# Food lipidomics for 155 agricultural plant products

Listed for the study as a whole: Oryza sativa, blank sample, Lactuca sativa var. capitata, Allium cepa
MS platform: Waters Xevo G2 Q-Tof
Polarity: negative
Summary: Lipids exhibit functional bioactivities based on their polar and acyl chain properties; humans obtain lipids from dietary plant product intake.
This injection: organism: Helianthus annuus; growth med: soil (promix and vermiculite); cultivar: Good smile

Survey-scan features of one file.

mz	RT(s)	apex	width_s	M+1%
153.066	725	1.8e2	1	-
791.427	725	2.6e2	1	-
761.448	725	2.0e2	2	-
144.879	725	3.5e2	1	-
670.448	725	3.5e2	2	-
125.037	725	1.5e2	2	-
158.976	726	6.6e2	3	-
697.474	726	3.9e2	5	-
322.717	726	1.7e2	4	-
691.436	726	2.9e2	5	-
698.484	726	2.2e2	2	-
121.041	726	2.1e2	2	-
673.479	727	2.9e2	3	-
696.462	727	4.5e2	5	-
739.460	727	1.9e2	2	-
138.022	727	1.6e2	3	-
320.723	727	3.0e2	2	-
139.009	727	2.5e2	1	-
187.943	727	1.8e2	2	-
729.429	727	1.7e2	2	-
937.511	728	3.0e2	2	-
120.056	728	2.3e2	2	-
127.051	728	1.5e2	3	-
791.404	728	1.5e2	1	-
159.973	728	1.8e2	2	-
324.721	728	1.6e2	1	-
123.056	728	1.8e2	4	-
322.716	729	2.7e2	2	-
938.544	729	2.0e2	2	-
107.024	729	1.6e2	3	-
106.039	729	1.6e2	2	-
158.976	729	6.5e2	4	-
699.502	729	2.5e2	2	-
324.712	729	1.8e2	2	-
219.845	729	1.6e2	3	-
870.626	729	2.8e2	1	-
672.472	730	7.0e2	5	-
669.450	730	6.3e2	6	-
146.968	730	2.7e2	2	-
694.448	730	3.5e2	2	-
144.881	730	3.4e2	2	-
691.435	731	3.7e2	2	-
142.885	731	3.0e2	1	-
320.714	731	2.9e2	1	-
951.517	731	1.8e2	3	-
670.452	732	1.9e2	2	-
937.534	732	3.8e2	3	-
692.434	732	3.4e2	1	-
699.499	732	2.2e2	2	-
734.459	732	1.5e2	1	-
696.474	732	4.7e2	4	-
146.963	732	2.0e2	4	-
158.975	732	7.3e2	2	-
791.421	733	3.4e2	2	-
669.454	733	7.0e2	3	-
124.050	733	1.7e2	2	-
731.433	733	1.6e2	1	-
148.059	733	2.5e2	1	-
138.065	733	1.7e2	2	-
697.479	734	4.2e2	5	-
322.716	734	3.5e2	2	-
221.847	734	1.6e2	3	-
758.462	734	2.4e2	4	-
694.459	735	6.3e2	5	-
142.881	735	2.9e2	2	-
187.944	735	1.6e2	2	-
778.445	735	1.7e2	3	-
672.469	735	5.7e2	3	-
670.450	736	3.9e2	2	-
110.040	736	3.4e2	1	-
146.962	736	1.8e2	4	-
106.040	736	1.7e2	2	-
729.417	737	2.1e2	1	-
698.489	737	2.5e2	1	-
757.435	737	1.8e2	3	-
148.053	737	1.8e2	3	-
938.548	738	5.2e2	1	-
146.878	738	1.9e2	1	-
182.838	738	2.0e2	2	-
699.483	738	1.6e2	2	-
669.446	739	6.7e2	9	-
691.433	739	3.0e2	3	-
150.067	739	3.3e2	2	-
187.942	739	2.7e2	2	-
696.461	740	4.0e2	3	-
756.448	740	3.1e2	4	-
134.036	740	1.6e2	4	-
124.055	740	1.5e2	2	-
136.054	741	1.5e2	2	-
697.477	741	4.9e2	4	-
324.711	741	3.2e2	4	-
691.446	741	2.5e2	2	-
146.966	741	2.2e2	4	-
106.041	742	2.5e2	2	-
673.466	742	3.7e2	3	-
754.437	742	2.0e2	2	-
144.881	743	3.2e2	2	-
226.902	743	1.7e2	1	-
672.472	743	6.5e2	1	-
197.812	743	3.1e2	2	-
692.447	743	1.5e2	2	-
136.052	744	2.6e2	2	-
123.057	744	2.2e2	2	-
110.035	744	1.6e2	2	-
124.052	744	1.6e2	3	-
157.933	744	2.4e2	1	-
673.482	744	2.4e2	1	-
142.884	745	3.4e2	2	-
197.805	745	2.9e2	1	-
150.066	745	1.9e2	3	-
324.714	745	2.5e2	1	-
756.448	745	2.1e2	2	-
691.442	745	3.9e2	1	-
670.453	745	2.9e2	1	-
791.426	746	1.6e2	5	-
144.883	746	3.2e2	5	-
134.036	746	3.2e2	2	-
182.842	746	1.5e2	2	-
769.428	747	2.6e2	2	-
756.457	747	2.3e2	2	-
136.052	747	2.2e2	1	-
121.036	748	2.0e2	2	-
110.035	748	2.2e2	2	-
669.447	749	6.9e2	4	-
187.943	749	1.7e2	2	-
758.477	749	1.8e2	2	-
324.715	749	1.6e2	2	-
320.711	749	2.7e2	3	-
201.954	749	2.5e2	2	-
731.433	749	1.6e2	2	-
322.721	750	2.2e2	3	-
938.526	750	1.7e2	2	-
182.838	750	1.6e2	2	-
673.496	750	5.6e2	1	-
142.881	750	2.1e2	3	-
180.841	751	6.2e2	3	-
100.932	751	7.1e2	2	-
696.465	751	5.0e2	3	-
698.465	751	2.4e2	2	-
157.933	751	1.7e2	1	-
107.027	751	1.6e2	6	-
137.008	751	1.5e2	1	-
673.483	752	3.9e2	1	-
124.052	752	3.2e2	1	-
320.721	752	3.1e2	2	-
485.295	752	1.7e2	1	-
144.884	752	3.3e2	2	-
734.461	752	3.2e2	2	-
320.715	752	2.7e2	2	-
729.428	752	2.2e2	1	-
130.040	752	2.0e2	1	-
123.056	752	2.4e2	3	-
322.718	753	4.2e2	4	-
793.429	753	1.8e2	2	-
245.950	754	3.2e2	2	-
485.278	754	1.7e2	2	-
197.810	754	1.6e2	3	-
691.423	754	3.0e2	2	-
100.933	755	6.0e2	1	-
123.059	755	2.5e2	1	-
320.720	755	2.5e2	2	-
136.051	755	2.2e2	2	-
792.414	756	2.2e2	2	-
753.408	756	4.3e2	1	-
148.051	756	2.7e2	1	-
697.482	756	7.4e2	2	33
672.459	756	6.5e2	3	-
124.053	756	1.9e2	2	-
146.971	757	2.7e2	1	-
670.460	757	2.2e2	3	-
756.470	757	1.8e2	3	-
158.976	757	7.4e2	4	-
110.035	757	2.1e2	4	-
842.587	757	2.1e2	2	-
134.036	758	1.6e2	3	-
127.052	758	2.5e2	2	-
692.439	758	1.6e2	1	-
758.447	758	2.8e2	2	-
159.979	758	2.2e2	3	-
180.841	759	7.4e2	8	-
697.474	759	4.8e2	4	-
699.497	759	4.0e2	1	-
322.719	759	3.6e2	2	-
183.872	759	2.1e2	2	-
130.040	759	2.0e2	1	-
698.480	759	3.8e2	1	-
187.944	759	2.8e2	4	-
691.440	759	2.8e2	7	-
793.440	759	2.5e2	4	-
146.967	759	2.5e2	4	-
842.602	760	2.6e2	2	-
142.887	760	2.4e2	2	-
761.446	760	1.5e2	2	-
769.431	760	2.7e2	3	-
789.402	760	1.9e2	2	-
120.058	760	1.9e2	2	-
320.714	761	4.5e2	4	-
120.055	761	1.5e2	5	-
756.453	761	1.9e2	2	-
739.458	761	1.5e2	1	-
106.042	761	2.9e2	1	-
142.880	761	2.2e2	3	-
871.637	761	1.8e2	4	-
813.401	762	3.6e2	1	-
139.005	762	2.2e2	2	-
673.472	762	2.6e2	2	-
174.955	762	1.8e2	2	-
758.463	762	1.8e2	2	-
670.460	763	3.0e2	3	-
769.451	763	2.2e2	2	-
692.438	763	3.0e2	3	-
124.050	763	2.2e2	1	-
697.485	763	6.3e2	10	-
187.941	763	2.9e2	2	-
120.061	763	2.7e2	2	-
136.049	764	1.6e2	2	-
694.456	764	5.5e2	12	-
219.850	764	1.5e2	2	-
792.434	765	1.6e2	2	-
231.937	765	2.4e2	2	-
110.038	765	2.3e2	2	-
134.036	765	2.0e2	5	-
144.881	766	2.2e2	2	-
221.844	766	1.8e2	2	-
187.939	766	1.6e2	2	-
320.720	766	2.9e2	3	-
870.623	766	2.1e2	2	-
174.957	767	1.9e2	4	-
324.717	767	1.9e2	1	-
158.973	767	5.1e2	6	-
769.429	767	4.0e2	2	-
219.846	767	2.2e2	3	-
231.932	767	1.9e2	2	-
318.724	767	1.5e2	3	-
691.439	768	4.0e2	4	-
137.031	769	4.5e2	2	-
174.954	769	3.2e2	1	-
320.714	769	2.8e2	2	-
187.943	769	1.7e2	4	-
144.881	769	2.5e2	3	-
187.862	769	1.6e2	2	-
322.715	769	2.7e2	2	-
130.041	769	1.5e2	9	-
673.482	770	4.0e2	2	-
100.931	770	4.6e2	5	-
219.844	770	2.4e2	4	-
670.457	771	3.8e2	1	-
322.722	771	2.7e2	2	-
125.035	771	2.6e2	2	-
158.974	771	4.4e2	1	-
699.492	772	1.9e2	3	-
162.841	772	2.0e2	2	-
670.452	773	2.9e2	2	-
100.930	773	3.5e2	2	-
146.961	773	4.1e2	2	-
320.717	774	4.1e2	3	-
112.984	774	3.2e2	2	-
696.468	774	3.7e2	8	-
321.904	774	3.0e2	2	-
148.048	774	2.0e2	3	-
144.878	774	2.9e2	2	-
106.041	774	2.5e2	2	-
189.862	774	1.9e2	2	-
146.966	775	3.5e2	2	-
136.051	775	2.0e2	2	-
673.478	775	2.3e2	3	-
142.879	775	2.2e2	4	-
189.006	775	1.7e2	1	-
691.435	776	2.8e2	3	-
670.458	776	2.6e2	1	-
134.034	776	1.5e2	4	-
697.473	776	3.1e2	4	42
160.838	776	2.8e2	1	-
123.057	776	2.5e2	2	-
188.971	776	2.4e2	2	-
698.491	776	1.5e2	3	-
322.715	777	3.9e2	3	-
672.462	777	4.8e2	3	-
324.713	777	2.8e2	1	-
106.039	777	2.2e2	3	-
669.452	778	6.2e2	2	-
672.477	778	3.5e2	1	-
124.051	778	1.8e2	2	-
696.485	779	6.3e2	2	-
692.435	779	1.7e2	2	-
304.914	779	5.6e2	4	-
226.899	779	1.9e2	2	-
134.034	779	1.5e2	2	-
672.468	780	3.5e2	2	-
322.720	780	3.0e2	3	-
130.965	780	2.4e2	4	-
318.938	780	1.8e2	2	-
219.846	780	3.0e2	2	-
146.960	781	2.1e2	4	-
123.056	782	2.6e2	3	-
124.052	782	2.3e2	3	-
136.045	782	2.5e2	2	-
210.947	782	1.6e2	3	-
670.456	782	1.6e2	3	-
694.447	783	2.7e2	2	-
162.839	783	2.6e2	1	-
106.039	783	1.6e2	4	-
160.839	783	3.2e2	4	-
100.932	783	3.0e2	2	-
304.915	783	2.6e2	3	-
169.878	783	2.3e2	2	-
697.481	783	1.9e2	3	-
130.040	783	1.8e2	2	-
671.465	784	7.2e2	2	-
671.472	784	5.2e2	4	-
109.037	784	4.4e2	2	-
123.054	785	1.5e2	2	-
322.713	785	3.0e2	2	-
324.712	785	2.0e2	3	-
188.974	786	2.7e2	1	-
182.950	786	1.6e2	1	-
669.455	787	2.5e2	3	-
696.465	787	2.1e2	2	-
697.478	787	1.7e2	5	-
219.844	788	3.0e2	2	-
144.878	788	2.4e2	2	-
180.922	789	3.3e2	3	-
142.880	789	1.8e2	3	-
123.054	789	1.6e2	3	-
695.465	789	4.3e2	2	-
132.869	789	2.6e2	3	-
120.053	789	1.8e2	1	-
109.039	789	7.2e2	9	-
693.452	789	4.2e2	4	22
160.842	789	2.4e2	4	-
180.919	790	4.0e2	2	-
182.919	790	3.8e2	3	-
144.885	790	2.0e2	2	-
320.717	790	4.8e2	3	-
146.961	790	2.5e2	2	-
695.469	791	4.9e2	2	-
219.845	791	5.4e2	2	-
203.936	791	3.3e2	2	-
671.463	792	3.1e2	2	-
182.837	792	1.9e2	2	-
276.740	792	1.9e2	2	-
693.452	793	3.1e2	2	-
168.905	793	2.2e2	3	-
166.909	793	1.8e2	1	-
671.482	793	3.0e2	1	-
673.483	793	1.9e2	2	-
180.922	793	6.7e2	3	-
136.861	793	1.7e2	4	-
210.953	794	3.7e2	2	-
134.866	794	5.0e2	3	-
671.466	794	4.2e2	2	-
252.994	794	1.6e2	2	-
174.955	795	3.8e2	6	-
166.907	795	1.6e2	2	-
144.878	795	1.5e2	2	-
206.969	795	1.6e2	1	-
203.938	795	3.0e2	1	-
160.842	795	2.8e2	3	-
182.921	796	5.3e2	4	-
341.049	796	2.0e2	1	-
180.921	796	7.2e2	5	-
134.863	796	6.1e2	3	-
137.005	796	3.6e2	2	-
187.862	796	2.4e2	2	-
322.716	796	2.7e2	6	-
221.843	797	2.0e2	1	-
203.935	797	2.1e2	2	-
146.966	798	2.4e2	2	-
136.863	798	3.9e2	3	-
252.993	798	1.6e2	3	-
127.048	799	1.9e2	2	-
219.842	799	4.0e2	1	-
144.881	799	2.0e2	3	-
221.843	800	1.6e2	4	-
304.915	800	1.8e2	2	-
210.895	800	2.7e2	2	-
276.739	800	2.4e2	2	-
112.988	800	2.1e2	3	-
210.948	800	4.2e2	7	-
219.849	801	2.1e2	2	-
109.039	801	4.8e2	4	-
232.763	801	3.9e2	5	-
280.817	802	2.3e2	2	-
295.047	802	1.9e2	1	-
130.037	802	2.1e2	2	-
187.867	802	1.6e2	2	-
228.978	802	1.8e2	4	-
278.740	803	2.5e2	2	-
206.969	803	1.9e2	2	-
228.973	803	1.5e2	3	-
184.918	803	2.8e2	3	-
106.040	803	2.2e2	4	-
109.042	803	5.1e2	4	-
221.843	803	2.4e2	1	-
210.951	803	3.9e2	5	-
142.883	804	1.6e2	2	-
106.042	804	2.6e2	3	-
219.843	804	2.1e2	2	-
210.896	804	1.8e2	3	-
203.940	805	2.6e2	4	-
